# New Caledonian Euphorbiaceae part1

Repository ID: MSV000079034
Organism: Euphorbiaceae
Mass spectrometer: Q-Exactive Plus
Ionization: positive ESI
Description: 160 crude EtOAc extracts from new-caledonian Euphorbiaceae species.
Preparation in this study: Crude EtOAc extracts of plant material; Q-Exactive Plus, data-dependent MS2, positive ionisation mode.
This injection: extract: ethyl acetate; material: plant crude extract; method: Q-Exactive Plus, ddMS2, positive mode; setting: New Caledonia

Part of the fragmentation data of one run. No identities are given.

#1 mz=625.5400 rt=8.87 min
69.0705: 338, 81.0703: 999, 93.0702: 554, 95.0859: 917, 105.0701: 352, 107.0858: 657, 109.1014: 701, 119.0857: 553, 121.1013: 732, 123.1170: 347, 133.1012: 404, 135.1168: 429, 145.1012: 339, 147.1168: 435, 149.1324: 341, 159.1167: 471, 161.1324: 378, 173.1325: 302

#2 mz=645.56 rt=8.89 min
69.0705: 420, 81.0704: 999, 93.0704: 497, 95.0860: 894, 105.0703: 316, 107.0859: 658, 109.1015: 658, 119.0858: 419, 121.1014: 576, 123.1172: 351, 133.1012: 315, 135.1168: 408, 145.1011: 236, 147.1169: 386, 149.1325: 407, 159.1168: 297, 161.1325: 292, 173.1326: 237

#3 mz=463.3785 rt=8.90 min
57.0706: 358, 69.0706: 424, 71.0862: 298, 81.0705: 213, 83.0861: 319, 95.0859: 281, 97.1017: 260, 107.0860: 175, 109.1016: 156, 111.1171: 163, 137.0599: 358, 139.0755: 441, 151.0755: 202, 165.0550: 161, 177.0912: 999, 179.0704: 250, 403.3584: 179, 445.3682: 340

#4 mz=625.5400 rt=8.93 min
69.0705: 419, 81.0704: 999, 93.0703: 516, 95.0860: 864, 105.0703: 376, 107.0859: 677, 109.1015: 732, 119.0858: 629, 121.1014: 749, 123.1170: 354, 133.1013: 464, 135.1169: 475, 145.1013: 411, 147.1168: 416, 149.1326: 338, 159.1168: 479, 161.1324: 370, 173.1326: 297

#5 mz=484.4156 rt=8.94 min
55.0550: 189, 67.0550: 244, 69.0705: 838, 81.0704: 999, 93.0703: 537, 95.0860: 647, 105.0702: 220, 107.0859: 528, 108.0810: 180, 109.1016: 443, 110.0968: 881, 119.0858: 283, 121.1013: 319, 133.1015: 226, 135.1168: 271, 147.1167: 188, 161.1326: 182, 178.1593: 205

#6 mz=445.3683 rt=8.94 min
55.0549: 245, 57.0706: 559, 69.0705: 756, 71.0861: 355, 81.0704: 451, 83.0860: 601, 85.1017: 219, 93.0702: 237, 95.0859: 403, 97.1016: 427, 107.0859: 223, 109.1015: 314, 111.1169: 228, 121.1015: 185, 139.0753: 999, 163.1480: 165, 165.0544: 177, 165.0910: 257

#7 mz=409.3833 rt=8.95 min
69.0705: 455, 81.0704: 999, 83.0860: 280, 93.0703: 221, 95.0859: 894, 107.0858: 456, 109.1015: 745, 119.0857: 229, 121.1014: 422, 123.1170: 361, 133.1009: 226, 135.1168: 332, 137.1324: 273, 147.1166: 347, 149.1324: 334, 161.1323: 279, 163.1478: 240, 189.1635: 219

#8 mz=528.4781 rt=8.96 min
62.0607: 999, 69.0705: 104, 71.0861: 90, 81.0704: 290, 83.0860: 135, 93.0700: 101, 95.0859: 472, 97.1014: 100, 107.0861: 176, 109.1015: 311, 121.1016: 168, 123.1170: 185, 133.1012: 108, 135.1170: 136, 137.1326: 95, 147.1163: 97, 151.1484: 251, 200.1649: 97

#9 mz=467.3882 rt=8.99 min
69.0704: 477, 81.0704: 887, 89.0601: 398, 93.0702: 512, 95.0859: 999, 105.0701: 372, 107.0859: 664, 109.1014: 964, 119.0856: 614, 121.1014: 663, 123.1170: 407, 133.1014: 383, 135.1167: 636, 147.1167: 426, 149.1325: 344, 161.1322: 433, 189.1635: 542, 191.1797: 389

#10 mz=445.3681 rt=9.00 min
55.0550: 227, 57.0706: 591, 63.9579: 181, 69.0705: 695, 71.0862: 385, 81.0705: 426, 83.0861: 601, 85.1018: 210, 93.0704: 194, 95.0860: 366, 97.1016: 383, 109.1016: 275, 111.1172: 236, 139.0755: 603, 151.0754: 225, 165.0549: 180, 165.0912: 999, 203.1067: 288

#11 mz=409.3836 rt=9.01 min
69.0705: 664, 81.0704: 753, 83.0860: 351, 95.0859: 999, 107.0857: 499, 109.1014: 972, 119.0857: 296, 121.1013: 550, 123.1169: 584, 133.1012: 299, 135.1168: 423, 137.1325: 306, 147.1167: 318, 149.1323: 426, 159.1168: 299, 161.1325: 283, 189.1638: 285, 409.3845: 282

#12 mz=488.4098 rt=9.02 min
57.0705: 133, 60.0450: 37, 69.0703: 30, 71.0861: 126, 81.0703: 48, 85.1015: 76, 95.0858: 45, 149.0959: 63, 165.0908: 999, 166.0941: 70, 177.0908: 151, 191.1064: 67, 205.1222: 52

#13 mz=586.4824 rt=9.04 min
81.0704: 295, 85.0652: 98, 91.0546: 186, 95.0857: 155, 105.0701: 275, 107.0858: 105, 109.1016: 390, 119.0857: 124, 131.0856: 325, 133.1014: 121, 145.1011: 132, 147.1169: 760, 149.1321: 131, 173.1325: 634, 175.1482: 242, 191.1431: 999, 219.1381: 93, 255.2106: 143

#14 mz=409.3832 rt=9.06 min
63.9973: 391, 69.0704: 695, 81.0704: 860, 83.0860: 334, 93.0702: 249, 95.0859: 999, 107.0857: 481, 109.1014: 815, 121.1012: 562, 123.1169: 550, 133.1012: 326, 135.1168: 498, 137.1323: 283, 147.1166: 309, 149.1325: 472, 161.1325: 346, 175.1482: 270, 189.1636: 259

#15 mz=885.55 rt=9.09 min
475.2115: 51, 519.2405: 42, 533.2549: 32, 534.2603: 48, 547.2339: 999, 548.2370: 228, 579.2615: 37, 593.2720: 34, 594.2795: 48, 607.2547: 180, 608.2585: 51

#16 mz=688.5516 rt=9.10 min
69.0704: 174, 81.0704: 258, 89.0602: 185, 93.0702: 186, 95.0859: 345, 107.0859: 170, 111.0443: 497, 121.1011: 165, 135.1167: 247, 145.1011: 167, 149.1324: 156, 163.1117: 222, 177.1270: 172, 181.1224: 999, 183.1380: 231, 231.1017: 334, 273.1845: 286, 301.1802: 637

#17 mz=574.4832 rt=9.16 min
57.0704: 80, 69.0703: 76, 81.0703: 303, 91.0544: 175, 95.0859: 203, 105.0703: 267, 107.0856: 125, 109.1014: 440, 121.1014: 82, 131.0857: 397, 133.1011: 144, 145.1007: 149, 147.1169: 724, 149.1323: 130, 173.1324: 661, 175.1479: 210, 191.1427: 999, 255.2104: 163

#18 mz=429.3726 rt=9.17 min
57.0705: 191, 69.0704: 46, 71.0860: 154, 81.0702: 49, 85.1016: 87, 95.0857: 64, 109.1010: 39, 149.0959: 108, 163.1115: 167, 165.0908: 999, 166.0942: 74, 175.1116: 54, 177.0907: 143, 191.1064: 139, 205.1220: 111, 219.1375: 55

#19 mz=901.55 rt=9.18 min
69.0704: 89, 499.2121: 190, 501.2310: 148, 517.2234: 160, 518.2323: 71, 527.2089: 183, 529.2236: 235, 535.2350: 124, 545.2183: 999, 546.2207: 220, 555.2003: 115, 563.2267: 109, 573.2129: 636, 574.2158: 154, 577.2456: 61, 591.2254: 139, 605.2384: 223, 623.2498: 137

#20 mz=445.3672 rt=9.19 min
55.0550: 229, 57.0707: 556, 69.0706: 604, 71.0862: 376, 81.0705: 335, 83.0861: 566, 85.1018: 195, 95.0859: 220, 97.1016: 324, 139.0757: 202, 151.0754: 699, 164.0832: 240, 165.0911: 999, 177.0910: 342, 189.0910: 284, 191.1066: 230, 203.1068: 732, 217.1224: 213

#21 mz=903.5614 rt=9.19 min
494.2691: 147, 503.2447: 320, 504.2500: 83, 507.2406: 126, 521.2561: 235, 537.2507: 85, 538.2570: 68, 545.2200: 120, 546.2222: 202, 547.2300: 117, 565.2452: 410, 566.2472: 111, 574.2171: 107, 580.2711: 96, 581.2765: 999, 582.2794: 258, 607.2529: 82, 625.2621: 106

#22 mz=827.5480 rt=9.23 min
69.0706: 51, 81.0704: 44, 95.0861: 38, 165.0910: 33, 203.1068: 775, 204.1102: 135, 461.1974: 45, 475.2115: 126, 476.2169: 49, 493.2626: 62, 503.2456: 74, 520.2470: 31, 521.2551: 464, 522.2593: 107, 548.2426: 326, 549.2501: 999, 550.2535: 182

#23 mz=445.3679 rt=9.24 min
55.0549: 267, 57.0706: 617, 69.0705: 822, 71.0861: 382, 81.0703: 449, 83.0860: 637, 85.1016: 205, 93.0702: 230, 95.0859: 452, 97.1015: 452, 107.0858: 269, 109.1014: 320, 111.1171: 310, 135.1168: 219, 139.0753: 999, 151.0752: 284, 165.0542: 204, 165.0909: 478

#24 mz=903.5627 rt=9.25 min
494.2678: 147, 503.2443: 335, 504.2495: 74, 507.2392: 120, 521.2555: 228, 522.2596: 47, 537.2475: 48, 538.2581: 56, 545.2159: 46, 546.2211: 92, 547.2272: 48, 565.2443: 311, 566.2480: 100, 580.2689: 79, 581.2759: 999, 582.2794: 243, 607.2520: 67, 625.2666: 76

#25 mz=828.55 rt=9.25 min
69.0705: 43, 81.0702: 32, 203.1065: 280, 204.1100: 106, 461.1907: 44, 475.2112: 109, 476.2155: 89, 493.2602: 58, 503.2429: 57, 504.2479: 32, 517.2599: 36, 521.2548: 439, 522.2576: 250, 531.2385: 34, 548.2415: 261, 549.2488: 999, 550.2527: 531, 551.2552: 62

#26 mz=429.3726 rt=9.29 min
57.0705: 214, 69.0704: 53, 71.0860: 163, 81.0703: 59, 83.0860: 39, 85.1015: 83, 95.0857: 65, 109.1013: 47, 149.0959: 113, 163.1115: 181, 165.0908: 999, 166.0939: 68, 175.1115: 62, 177.0907: 146, 187.1115: 34, 191.1064: 144, 205.1220: 134, 219.1375: 56

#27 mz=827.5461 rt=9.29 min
69.0704: 39, 203.1063: 304, 204.1099: 44, 461.1953: 43, 475.2109: 119, 476.2167: 52, 493.2601: 67, 503.2435: 64, 520.2469: 30, 521.2543: 452, 522.2569: 96, 548.2413: 318, 549.2488: 999, 550.2520: 197

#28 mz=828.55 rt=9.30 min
63.9613: 32, 69.0705: 48, 203.1065: 156, 204.1103: 46, 461.1928: 42, 475.2117: 120, 476.2159: 74, 493.2613: 66, 494.2645: 32, 503.2446: 69, 520.2440: 30, 521.2548: 471, 522.2581: 260, 548.2418: 263, 549.2491: 999, 550.2528: 530, 551.2551: 63

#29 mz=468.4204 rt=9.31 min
60.0451: 116, 69.0705: 844, 81.0704: 999, 93.0703: 277, 95.0860: 532, 105.0700: 142, 107.0858: 399, 109.1014: 408, 110.0967: 497, 119.0857: 201, 121.1012: 324, 123.1171: 129, 133.1016: 119, 135.1169: 281, 137.1330: 115, 149.1325: 115, 161.1325: 135, 468.4185: 129

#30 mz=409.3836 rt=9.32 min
69.0705: 799, 81.0704: 922, 93.0704: 263, 95.0860: 999, 107.0858: 507, 109.1015: 823, 119.0857: 322, 121.1013: 561, 123.1169: 574, 133.1012: 248, 135.1168: 430, 137.1328: 313, 147.1168: 318, 149.1323: 401, 161.1329: 292, 189.1635: 266, 203.1798: 257, 409.3823: 221

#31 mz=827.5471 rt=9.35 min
63.9957: 60, 69.0705: 41, 81.0703: 35, 95.0861: 39, 203.1067: 347, 204.1102: 61, 461.1984: 57, 475.2125: 116, 476.2159: 48, 493.2614: 59, 503.2443: 52, 520.2465: 30, 521.2555: 445, 522.2597: 97, 531.2391: 31, 548.2419: 273, 549.2499: 999, 550.2536: 211

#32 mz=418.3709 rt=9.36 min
57.0706: 42, 69.0706: 33, 122.0728: 32, 150.0676: 386, 151.0754: 999, 152.0788: 599, 153.0821: 84, 164.0812: 40, 177.0910: 44, 178.0944: 43, 191.1067: 220, 192.1100: 235, 193.1127: 42, 418.3727: 67

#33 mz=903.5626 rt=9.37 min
465.2282: 128, 466.2360: 88, 477.2691: 68, 493.2620: 161, 494.2661: 101, 503.2442: 590, 504.2477: 177, 521.2549: 397, 522.2598: 88, 537.2501: 860, 538.2570: 999, 539.2606: 180, 547.2344: 210, 548.2380: 71, 565.2446: 671, 566.2480: 183, 581.2765: 120, 607.2550: 131

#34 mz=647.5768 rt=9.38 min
69.0705: 391, 81.0704: 948, 93.0703: 370, 95.0859: 999, 107.0858: 611, 109.1014: 833, 119.0857: 369, 121.1012: 590, 123.1169: 499, 133.1010: 267, 135.1169: 520, 147.1169: 327, 149.1325: 574, 159.1165: 285, 161.1328: 344, 163.1482: 346, 175.1483: 286, 203.1797: 263

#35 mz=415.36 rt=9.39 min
57.0706: 68, 69.0705: 31, 71.0861: 58, 135.0802: 32, 149.0961: 48, 150.0675: 162, 151.0753: 999, 152.0811: 51, 163.0751: 45, 177.0910: 216, 191.1065: 246, 205.1223: 72

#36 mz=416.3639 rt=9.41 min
57.0706: 40, 71.0861: 30, 150.0674: 303, 151.0752: 999, 152.0797: 104, 163.0751: 31, 164.0830: 32, 177.0908: 115, 191.1064: 274, 192.1099: 30, 205.1221: 40, 416.3646: 70

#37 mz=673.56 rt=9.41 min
81.0703: 32, 111.0442: 107, 135.1169: 40, 145.1009: 32, 163.1116: 68, 165.0909: 999, 166.0942: 134, 181.1221: 184, 182.1257: 34, 203.1065: 70, 205.1228: 34, 217.1219: 72

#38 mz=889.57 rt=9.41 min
485.2329: 183, 486.2387: 252, 503.2438: 207, 504.2478: 380, 515.2432: 229, 516.2474: 368, 531.2388: 549, 532.2421: 999, 533.2454: 320, 549.2475: 194, 550.2524: 288, 559.2338: 280, 560.2369: 542, 561.2402: 195, 591.2593: 153, 592.2632: 332, 593.2661: 116, 610.2726: 156

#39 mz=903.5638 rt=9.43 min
465.2287: 129, 466.2355: 102, 493.2616: 163, 494.2663: 99, 503.2445: 680, 504.2485: 168, 521.2551: 401, 522.2587: 92, 537.2501: 711, 538.2571: 999, 539.2608: 189, 547.2344: 215, 548.2396: 76, 565.2449: 683, 566.2484: 169, 581.2758: 94, 607.2551: 142, 625.2654: 81

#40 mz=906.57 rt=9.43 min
466.2324: 131, 494.2698: 131, 495.2684: 126, 503.2438: 213, 504.2476: 479, 505.2507: 400, 521.2538: 123, 522.2585: 295, 523.2617: 231, 537.2499: 172, 538.2546: 685, 539.2587: 999, 540.2634: 582, 548.2365: 156, 549.2405: 152, 565.2439: 157, 566.2477: 410, 567.2510: 489

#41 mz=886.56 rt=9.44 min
459.2164: 70, 475.2101: 96, 477.2238: 38, 485.2336: 221, 486.2023: 49, 503.2443: 338, 513.2289: 47, 515.2443: 314, 521.2596: 106, 531.2393: 999, 541.2233: 88, 547.2332: 84, 548.2405: 92, 549.2496: 245, 550.2571: 39, 559.2338: 526, 591.2601: 339, 609.2703: 130

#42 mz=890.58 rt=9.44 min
486.2386: 272, 487.2455: 229, 503.2441: 163, 504.2484: 364, 505.2524: 295, 515.2422: 190, 516.2479: 371, 517.2515: 340, 531.2399: 358, 532.2432: 986, 533.2464: 999, 534.2499: 206, 550.2527: 292, 551.2571: 277, 560.2377: 513, 561.2411: 539, 592.2639: 296, 593.2667: 329

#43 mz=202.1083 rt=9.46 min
79.0294: 48, 93.0448: 56, 95.0604: 30, 120.0556: 143, 121.0631: 39, 134.0710: 31, 161.0819: 999, 162.0854: 63, 179.0924: 68, 188.0828: 38, 202.1088: 110

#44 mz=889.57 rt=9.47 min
485.2345: 170, 486.2406: 235, 503.2451: 229, 504.2494: 334, 515.2450: 229, 516.2490: 334, 522.2634: 124, 531.2407: 520, 532.2440: 999, 533.2471: 354, 549.2491: 213, 550.2542: 271, 559.2353: 270, 560.2387: 540, 561.2417: 171, 591.2621: 152, 592.2651: 339, 610.2748: 131

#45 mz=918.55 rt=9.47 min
475.2139: 496, 476.2192: 298, 503.2512: 344, 507.1936: 228, 517.2283: 335, 518.2312: 213, 519.2442: 621, 535.2353: 837, 536.2420: 670, 537.2542: 383, 547.2366: 378, 551.2698: 999, 552.2750: 939, 553.2487: 417, 563.2302: 320, 579.2599: 219, 607.2593: 253, 641.2618: 239

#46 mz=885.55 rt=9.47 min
475.2097: 118, 485.2352: 65, 491.2051: 92, 501.2299: 208, 502.2379: 99, 503.2455: 855, 515.2467: 85, 519.2405: 62, 521.2612: 125, 531.2408: 275, 534.2272: 118, 547.2355: 999, 548.2419: 180, 549.2515: 214, 559.2354: 128, 579.2618: 297, 591.2617: 87, 607.2565: 338

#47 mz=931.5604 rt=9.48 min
475.2084: 101, 501.2303: 188, 503.2478: 402, 504.2523: 95, 519.2441: 161, 529.2249: 100, 531.2414: 196, 537.2550: 131, 547.2358: 999, 548.2403: 247, 557.2203: 134, 565.2491: 126, 575.2308: 343, 579.2620: 107, 606.2486: 107, 607.2562: 373, 608.2573: 91, 635.2524: 229

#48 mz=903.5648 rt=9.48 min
465.2285: 116, 466.2368: 113, 493.2637: 156, 494.2677: 102, 503.2457: 708, 504.2503: 207, 521.2563: 416, 522.2606: 109, 537.2515: 677, 538.2584: 999, 539.2629: 187, 547.2358: 215, 548.2407: 92, 565.2463: 678, 566.2502: 202, 581.2775: 108, 607.2563: 134, 625.2690: 88

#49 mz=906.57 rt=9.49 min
466.2334: 135, 495.2703: 135, 503.2446: 219, 504.2490: 504, 505.2523: 408, 521.2548: 147, 522.2599: 283, 523.2636: 226, 537.2516: 180, 538.2559: 643, 539.2601: 999, 540.2645: 651, 541.2681: 141, 548.2392: 140, 549.2429: 169, 565.2456: 160, 566.2495: 447, 567.2523: 472

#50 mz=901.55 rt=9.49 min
491.2033: 140, 492.2131: 95, 499.2147: 56, 501.2332: 91, 503.2469: 999, 517.2259: 86, 519.2417: 171, 521.2597: 276, 529.2244: 91, 535.2402: 52, 536.2454: 110, 537.2526: 272, 538.2587: 159, 547.2364: 94, 563.2305: 84, 564.2384: 74, 565.2464: 671, 623.2512: 58

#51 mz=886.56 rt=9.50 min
459.2175: 71, 475.2111: 97, 485.2349: 226, 486.2031: 50, 502.2374: 46, 503.2457: 371, 513.2302: 54, 515.2457: 323, 521.2613: 114, 531.2407: 999, 541.2247: 81, 547.2350: 135, 548.2418: 102, 549.2511: 247, 550.2583: 45, 559.2354: 531, 591.2617: 330, 609.2720: 129

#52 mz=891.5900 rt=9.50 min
486.2386: 228, 487.2442: 267, 504.2485: 280, 505.2521: 362, 516.2472: 291, 517.2520: 365, 518.2558: 212, 532.2439: 704, 533.2474: 999, 534.2504: 739, 550.2523: 243, 551.2565: 329, 552.2615: 216, 560.2391: 328, 561.2420: 564, 562.2446: 436, 593.2679: 331, 594.2710: 258

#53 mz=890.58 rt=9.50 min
486.2397: 274, 487.2467: 201, 503.2442: 178, 504.2491: 360, 505.2528: 286, 515.2435: 175, 516.2488: 356, 517.2523: 291, 531.2409: 359, 532.2439: 999, 533.2471: 948, 534.2502: 189, 550.2533: 299, 551.2578: 266, 560.2390: 511, 561.2419: 550, 592.2651: 308, 593.2680: 310

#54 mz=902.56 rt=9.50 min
465.2300: 137, 466.2379: 98, 477.2732: 80, 491.2049: 90, 492.2080: 91, 493.2638: 173, 503.2461: 999, 504.2518: 86, 519.2409: 82, 521.2570: 488, 537.2516: 781, 538.2592: 998, 547.2355: 265, 565.2463: 936, 566.2514: 77, 581.2780: 102, 607.2571: 150, 625.2678: 96

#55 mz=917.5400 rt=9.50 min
69.0706: 91, 475.2149: 394, 476.2184: 89, 479.2445: 97, 489.2314: 102, 517.2265: 174, 519.2350: 115, 524.2508: 91, 534.2271: 112, 535.2360: 643, 536.2410: 134, 537.2603: 115, 551.2686: 999, 552.2764: 493, 553.2487: 99, 597.2369: 88, 607.2527: 102, 639.2451: 181

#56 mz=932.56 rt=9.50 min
501.2306: 253, 502.2404: 191, 503.2484: 498, 504.2508: 270, 519.2426: 237, 531.2407: 284, 537.2516: 164, 538.2588: 165, 547.2355: 999, 548.2399: 705, 549.2446: 182, 557.2200: 151, 565.2470: 151, 575.2297: 332, 576.2338: 215, 607.2564: 382, 608.2593: 269, 635.2517: 174

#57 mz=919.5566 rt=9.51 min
267.1493: 413, 268.1570: 450, 503.2486: 625, 517.2253: 325, 519.2442: 439, 535.2371: 511, 536.2412: 491, 537.2524: 321, 547.2347: 999, 553.2511: 338, 563.2305: 594, 579.2619: 343, 591.2238: 342, 598.2414: 398, 607.2556: 701, 613.2672: 716, 623.2497: 336, 641.2612: 629

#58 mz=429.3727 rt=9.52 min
57.0698: 167, 69.0697: 39, 71.0854: 150, 81.0704: 50, 85.1017: 87, 95.0860: 59, 109.1016: 42, 149.0960: 124, 163.1117: 170, 165.0911: 999, 166.0947: 65, 175.1119: 65, 177.0910: 140, 191.1066: 149, 205.1223: 130, 219.1381: 56, 414.1844: 60, 415.1942: 83

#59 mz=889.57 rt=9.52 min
485.2339: 160, 486.2390: 231, 503.2433: 217, 504.2484: 335, 515.2439: 215, 516.2478: 340, 531.2395: 552, 532.2429: 999, 533.2462: 308, 549.2485: 195, 550.2535: 270, 559.2348: 258, 560.2377: 498, 561.2410: 172, 591.2598: 150, 592.2638: 308, 593.2676: 123, 610.2735: 124

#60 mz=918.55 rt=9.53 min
267.1490: 329, 268.1565: 279, 475.2145: 450, 503.2510: 442, 517.2265: 313, 519.2467: 368, 535.2355: 770, 536.2398: 457, 547.2350: 752, 551.2693: 999, 552.2748: 646, 553.2474: 304, 563.2294: 427, 579.2639: 297, 597.2352: 382, 607.2560: 679, 613.2661: 508, 641.2627: 552
